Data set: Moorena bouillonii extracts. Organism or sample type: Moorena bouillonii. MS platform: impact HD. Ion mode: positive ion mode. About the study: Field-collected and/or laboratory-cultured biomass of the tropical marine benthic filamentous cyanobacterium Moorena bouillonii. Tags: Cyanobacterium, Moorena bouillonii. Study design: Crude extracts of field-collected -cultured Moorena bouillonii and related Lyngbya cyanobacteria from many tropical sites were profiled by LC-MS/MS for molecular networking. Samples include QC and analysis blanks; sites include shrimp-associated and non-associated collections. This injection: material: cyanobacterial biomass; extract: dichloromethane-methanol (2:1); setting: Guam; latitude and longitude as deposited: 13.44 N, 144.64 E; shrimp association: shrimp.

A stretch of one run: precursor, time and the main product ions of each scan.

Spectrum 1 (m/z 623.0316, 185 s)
```text
623.031	1.000
558.015	0.309
541.006	0.094
540.004	0.901
478.983	0.037
477.985	0.352
475.990	0.222
457.980	0.063
455.983	0.182
415.966	0.121
413.971	0.144
395.959	0.040
393.963	0.226
373.957	0.046
353.947	0.050
351.952	0.079
333.940	0.040
331.944	0.124
311.936	0.038
290.914	0.037
289.931	0.070
287.936	0.036
269.923	0.049
```

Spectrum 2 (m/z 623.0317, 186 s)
```text
623.032	1.000
558.016	0.293
541.007	0.099
540.004	0.901
477.985	0.353
475.990	0.193
457.978	0.064
455.982	0.195
415.966	0.138
413.970	0.134
395.960	0.035
393.963	0.210
373.955	0.049
353.946	0.046
351.951	0.079
333.939	0.044
331.944	0.111
329.949	0.039
291.927	0.036
290.915	0.037
289.931	0.064
287.936	0.035
269.923	0.037
125.965	0.038
```

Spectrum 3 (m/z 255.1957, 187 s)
```text
186.116	0.065
185.113	0.471
174.117	0.129
173.112	1.000
171.095	0.067
157.078	0.036
155.039	0.037
144.066	0.083
143.061	0.402
133.077	0.071
132.063	0.037
131.060	0.751
130.974	0.035
129.043	0.164
128.036	0.181
117.043	0.087
```

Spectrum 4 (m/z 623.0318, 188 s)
```text
623.032	1.000
558.015	0.302
541.007	0.086
540.004	0.867
478.982	0.037
477.985	0.328
475.989	0.201
457.978	0.054
455.982	0.173
415.966	0.128
413.970	0.112
395.960	0.038
393.963	0.207
353.946	0.039
351.951	0.082
331.944	0.104
291.927	0.039
290.915	0.041
289.931	0.059
287.935	0.038
269.923	0.040
```

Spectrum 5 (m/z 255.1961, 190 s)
```text
185.112	0.512
175.117	0.042
174.114	0.117
174.076	0.048
173.111	1.000
159.094	0.097
158.082	0.042
157.080	0.050
155.066	0.049
144.063	0.051
143.061	0.479
132.062	0.048
131.059	0.759
129.043	0.128
128.036	0.121
117.043	0.117
91.023	0.058
```

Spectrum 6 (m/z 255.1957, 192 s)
```text
255.194	0.051
186.118	0.072
185.114	0.593
174.116	0.163
173.112	0.860
169.081	0.060
159.094	0.102
143.061	0.510
131.060	1.000
129.046	0.078
117.043	0.075
```

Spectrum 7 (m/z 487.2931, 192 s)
```text
485.256	0.034
435.213	0.032
434.216	0.031
431.227	0.125
393.180	0.047
376.168	0.159
375.164	1.000
320.103	0.115
319.099	0.559
264.036	0.032
263.034	0.317
173.113	0.051
```

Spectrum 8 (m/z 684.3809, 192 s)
```text
531.330	0.071
530.321	0.205
447.301	0.151
446.295	0.623
404.217	0.182
403.216	0.508
361.203	0.045
319.192	0.206
284.195	0.074
283.188	0.278
277.114	0.101
276.110	0.621
255.192	0.121
249.114	0.107
248.112	0.681
224.150	0.032
182.170	0.032
173.112	0.075
165.089	0.057
164.085	0.432
157.083	0.105
156.079	1.000
129.084	0.039
128.082	0.442
100.082	0.071
```

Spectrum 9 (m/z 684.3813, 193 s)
```text
531.319	0.045
530.320	0.216
448.299	0.032
447.299	0.158
446.297	0.546
404.218	0.119
403.215	0.478
320.192	0.048
319.190	0.141
284.192	0.049
283.189	0.270
277.113	0.109
276.110	0.620
255.193	0.074
249.119	0.086
248.113	0.510
224.149	0.044
173.111	0.031
165.088	0.078
164.085	0.510
157.083	0.080
156.079	1.000
128.081	0.434
100.083	0.071
```

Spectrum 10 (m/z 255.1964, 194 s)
```text
186.117	0.103
185.113	0.477
183.091	0.064
174.114	0.115
173.112	1.000
170.086	0.060
157.076	0.071
144.066	0.090
143.062	0.548
141.046	0.060
132.065	0.087
131.060	0.881
129.042	0.107
128.036	0.109
119.057	0.052
117.042	0.063
95.057	0.087
```

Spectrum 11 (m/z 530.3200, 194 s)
```text
460.297	0.066
446.295	0.119
414.271	0.116
403.217	0.050
301.178	0.083
284.191	0.075
283.190	0.322
276.107	0.219
255.189	0.067
249.118	0.097
248.113	0.316
224.151	0.062
182.171	0.075
165.085	0.055
164.085	0.627
157.084	0.059
156.079	1.000
145.043	0.052
129.085	0.063
128.081	0.768
119.059	0.057
100.082	0.081
91.023	0.056
```

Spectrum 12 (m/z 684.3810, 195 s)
```text
531.321	0.062
530.318	0.188
448.306	0.031
447.299	0.160
446.296	0.504
404.219	0.127
403.216	0.443
320.194	0.048
319.192	0.166
301.179	0.031
284.193	0.078
283.189	0.265
277.112	0.099
276.110	0.653
255.194	0.070
249.117	0.069
248.113	0.515
224.146	0.054
182.169	0.039
165.088	0.049
164.085	0.473
157.084	0.091
156.079	1.000
129.086	0.037
128.081	0.424
100.083	0.061
```

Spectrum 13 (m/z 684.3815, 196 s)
```text
531.326	0.054
530.320	0.168
447.299	0.128
446.297	0.426
404.219	0.084
403.216	0.441
319.190	0.150
284.194	0.047
283.189	0.279
277.114	0.119
276.109	0.534
255.192	0.085
249.117	0.077
248.112	0.483
224.145	0.037
182.169	0.033
165.088	0.046
164.085	0.452
157.082	0.097
156.079	1.000
129.084	0.051
128.082	0.502
121.039	0.032
```

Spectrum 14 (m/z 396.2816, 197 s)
```text
396.283	0.043
394.334	0.037
269.175	0.132
228.129	0.032
227.128	0.237
213.109	0.153
199.094	0.059
188.096	0.108
187.092	1.000
171.059	0.158
115.933	0.046
```

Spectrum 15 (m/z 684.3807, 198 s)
```text
531.331	0.043
530.319	0.185
447.298	0.141
446.297	0.566
404.217	0.090
403.216	0.384
361.204	0.051
319.191	0.151
283.190	0.222
277.112	0.112
276.110	0.778
255.191	0.071
249.115	0.110
248.113	0.625
165.088	0.052
164.085	0.507
157.082	0.109
156.079	1.000
129.084	0.042
128.081	0.548
100.082	0.045
```

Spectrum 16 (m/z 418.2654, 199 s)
```text
418.266	1.000
391.197	0.083
313.148	0.101
297.267	0.054
164.085	0.068
119.061	0.054
114.100	0.048
105.040	0.084
103.026	0.040
```

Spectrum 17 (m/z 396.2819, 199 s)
```text
396.280	0.070
315.987	0.056
270.178	0.059
269.173	0.070
227.125	0.091
214.113	0.042
213.110	0.120
199.091	0.045
188.094	0.051
187.091	1.000
171.059	0.122
145.078	0.039
115.932	0.044
```

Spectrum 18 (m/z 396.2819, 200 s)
```text
394.339	0.038
315.990	0.080
269.174	0.104
227.127	0.173
213.109	0.196
188.097	0.094
187.092	1.000
171.057	0.078
134.069	0.032
129.043	0.032
```

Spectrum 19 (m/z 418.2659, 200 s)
```text
418.267	1.000
416.309	0.046
391.198	0.128
313.147	0.121
298.267	0.039
297.267	0.207
255.197	0.040
164.084	0.188
105.041	0.119
99.015	0.042
```

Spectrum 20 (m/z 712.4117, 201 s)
```text
418.230	0.047
417.233	0.165
291.130	0.189
290.127	0.930
262.131	0.116
224.147	0.044
165.088	0.131
164.085	1.000
99.015	0.171
```

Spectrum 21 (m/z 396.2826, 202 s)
```text
394.339	0.072
315.993	0.076
269.176	0.095
261.083	0.043
227.128	0.059
227.065	0.040
213.111	0.158
208.945	0.039
199.094	0.072
188.095	0.130
187.092	1.000
173.072	0.045
171.060	0.069
133.944	0.045
119.056	0.041
```

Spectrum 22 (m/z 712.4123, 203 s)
```text
418.236	0.034
417.232	0.200
291.132	0.149
290.126	0.973
262.132	0.147
224.149	0.053
165.088	0.132
164.085	1.000
99.014	0.100
```

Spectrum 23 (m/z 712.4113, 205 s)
```text
418.232	0.090
417.231	0.229
291.130	0.202
290.126	0.926
263.131	0.057
262.130	0.119
224.148	0.031
165.089	0.168
164.085	1.000
99.015	0.196
```

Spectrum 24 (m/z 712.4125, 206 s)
```text
418.237	0.073
417.228	0.175
291.128	0.105
290.126	0.706
262.130	0.074
165.088	0.074
164.085	1.000
156.076	0.051
99.014	0.072
```

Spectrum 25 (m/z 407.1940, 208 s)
```text
407.197	0.170
405.175	0.039
329.143	0.033
304.126	0.041
303.126	0.194
251.091	0.178
225.073	0.046
199.056	0.041
106.043	0.046
106.008	0.065
105.041	0.633
105.005	1.000
103.024	0.039
79.022	0.040
```

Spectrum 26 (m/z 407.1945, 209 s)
```text
407.193	0.200
330.148	0.040
329.144	0.076
304.129	0.053
303.124	0.237
251.092	0.194
225.073	0.083
106.044	0.088
106.008	0.085
105.041	0.913
105.005	1.000
103.024	0.055
79.021	0.036
```

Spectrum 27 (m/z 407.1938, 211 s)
```text
407.193	0.146
304.131	0.037
303.125	0.205
252.093	0.036
251.090	0.168
225.074	0.092
106.044	0.095
106.009	0.101
105.041	0.961
105.005	1.000
```

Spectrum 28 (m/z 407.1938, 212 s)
```text
407.194	0.186
329.143	0.057
304.131	0.043
303.128	0.264
252.094	0.038
251.093	0.179
225.075	0.068
106.045	0.083
106.008	0.081
105.041	0.934
105.005	1.000
103.024	0.031
77.005	0.037
```

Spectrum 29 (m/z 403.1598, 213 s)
```text
403.155	0.164
400.312	0.102
400.274	0.089
303.127	0.250
273.206	0.120
255.197	0.100
251.091	0.287
225.074	0.134
217.141	0.095
203.126	0.056
201.143	0.054
191.123	0.225
151.091	0.089
147.020	0.064
133.945	0.088
115.933	0.066
109.073	0.085
107.057	0.080
105.042	1.000
105.005	0.937
```

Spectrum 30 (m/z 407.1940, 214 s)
```text
407.193	0.162
329.143	0.054
304.126	0.052
303.128	0.191
251.093	0.163
225.073	0.086
106.044	0.085
106.008	0.112
105.041	0.834
105.005	1.000
103.025	0.043
77.007	0.036
```

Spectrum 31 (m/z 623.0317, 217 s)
```text
623.031	1.000
558.015	0.284
541.005	0.102
540.004	0.924
477.985	0.367
475.991	0.212
457.978	0.060
455.983	0.178
415.966	0.143
413.971	0.152
393.963	0.222
373.957	0.036
353.947	0.045
351.952	0.081
333.940	0.041
331.944	0.103
329.948	0.043
291.927	0.043
290.914	0.041
289.931	0.065
287.934	0.037
269.923	0.046
```

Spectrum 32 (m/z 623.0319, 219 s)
```text
623.032	1.000
558.015	0.299
541.006	0.107
540.004	0.886
478.984	0.040
477.985	0.345
475.989	0.216
457.977	0.056
455.983	0.176
415.966	0.131
413.970	0.127
395.960	0.038
393.963	0.221
373.957	0.040
353.947	0.048
351.950	0.084
331.944	0.111
290.915	0.041
289.931	0.063
269.924	0.046
125.965	0.036
```

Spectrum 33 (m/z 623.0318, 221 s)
```text
623.031	1.000
558.015	0.291
541.007	0.102
540.004	0.946
478.982	0.038
477.985	0.362
475.989	0.213
457.979	0.066
455.982	0.200
415.965	0.137
413.970	0.135
395.960	0.043
393.963	0.232
373.957	0.043
353.947	0.049
351.952	0.081
333.939	0.040
331.943	0.125
311.938	0.036
309.939	0.036
290.915	0.043
289.931	0.069
269.924	0.043
125.965	0.042
```

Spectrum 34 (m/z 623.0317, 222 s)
```text
623.032	1.000
559.018	0.039
558.015	0.279
541.006	0.092
540.004	0.849
477.985	0.339
475.989	0.192
457.979	0.056
455.983	0.177
415.967	0.115
413.969	0.119
395.960	0.042
393.964	0.208
373.957	0.042
353.947	0.040
351.952	0.078
331.944	0.098
290.915	0.038
289.931	0.065
269.923	0.036
```

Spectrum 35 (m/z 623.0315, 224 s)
```text
623.031	1.000
558.015	0.302
541.006	0.094
540.004	0.902
478.983	0.042
477.986	0.353
475.989	0.201
457.979	0.054
455.982	0.185
415.967	0.124
413.970	0.136
395.959	0.035
393.963	0.193
353.946	0.038
351.950	0.080
333.939	0.037
331.943	0.100
329.948	0.039
290.914	0.040
289.931	0.060
287.935	0.041
125.965	0.039
```

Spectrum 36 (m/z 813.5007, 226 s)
```text
813.499	1.000
740.432	0.223
739.427	0.611
721.419	0.065
711.406	0.069
698.432	0.059
670.385	0.057
667.428	0.050
666.433	0.162
665.354	0.138
642.368	0.080
641.355	0.196
623.336	0.070
614.312	0.050
599.298	0.106
570.292	0.053
569.301	0.056
555.315	0.057
527.281	0.060
525.230	0.070
519.035	0.067
501.229	0.093
485.236	0.055
473.203	0.063
453.209	0.058
429.208	0.065
419.156	0.148
413.205	0.106
390.933	0.051
389.106	0.057
385.179	0.100
373.106	0.089
315.095	0.114
301.075	0.100
243.068	0.053
185.019	0.062
```

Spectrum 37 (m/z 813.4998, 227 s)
```text
813.502	1.000
741.448	0.071
740.427	0.174
739.427	0.486
721.415	0.199
711.395	0.104
681.416	0.055
669.386	0.051
666.418	0.064
666.359	0.072
665.354	0.220
641.358	0.081
624.340	0.058
613.315	0.167
599.303	0.121
581.290	0.058
569.297	0.070
527.292	0.057
515.238	0.056
502.230	0.081
501.218	0.061
485.232	0.053
473.194	0.112
471.217	0.059
453.204	0.056
429.205	0.077
419.159	0.074
411.195	0.060
401.173	0.050
385.180	0.094
373.100	0.049
363.927	0.050
315.093	0.103
301.081	0.110
243.068	0.050
201.021	0.085
```

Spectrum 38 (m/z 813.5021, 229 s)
```text
813.500	1.000
795.479	0.081
741.427	0.063
740.430	0.248
739.426	0.381
722.417	0.073
721.412	0.143
712.397	0.081
711.393	0.127
667.454	0.059
666.429	0.087
666.359	0.049
665.359	0.094
655.358	0.051
641.342	0.193
638.398	0.067
614.323	0.053
613.316	0.143
599.301	0.121
570.289	0.063
569.294	0.236
527.280	0.069
509.264	0.065
473.199	0.069
453.204	0.062
443.176	0.049
420.161	0.064
419.156	0.088
415.147	0.056
413.204	0.115
401.173	0.065
385.177	0.064
373.096	0.058
315.095	0.080
301.076	0.064
243.068	0.059
```

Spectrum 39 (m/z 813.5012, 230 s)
```text
813.502	1.000
741.429	0.065
740.434	0.196
739.430	0.493
721.406	0.127
712.401	0.188
711.396	0.292
694.392	0.073
693.380	0.073
681.416	0.082
670.392	0.105
665.356	0.121
653.383	0.049
641.350	0.082
637.313	0.079
625.322	0.072
614.327	0.158
613.318	0.368
599.307	0.071
596.316	0.053
595.313	0.103
570.299	0.077
569.295	0.204
527.280	0.133
501.216	0.071
485.221	0.058
483.226	0.049
469.200	0.058
457.195	0.052
453.200	0.100
413.211	0.062
385.177	0.063
373.100	0.068
315.099	0.072
301.076	0.129
185.020	0.059
```

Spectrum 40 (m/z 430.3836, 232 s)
```text
430.381	0.089
312.286	0.233
311.283	1.000
```
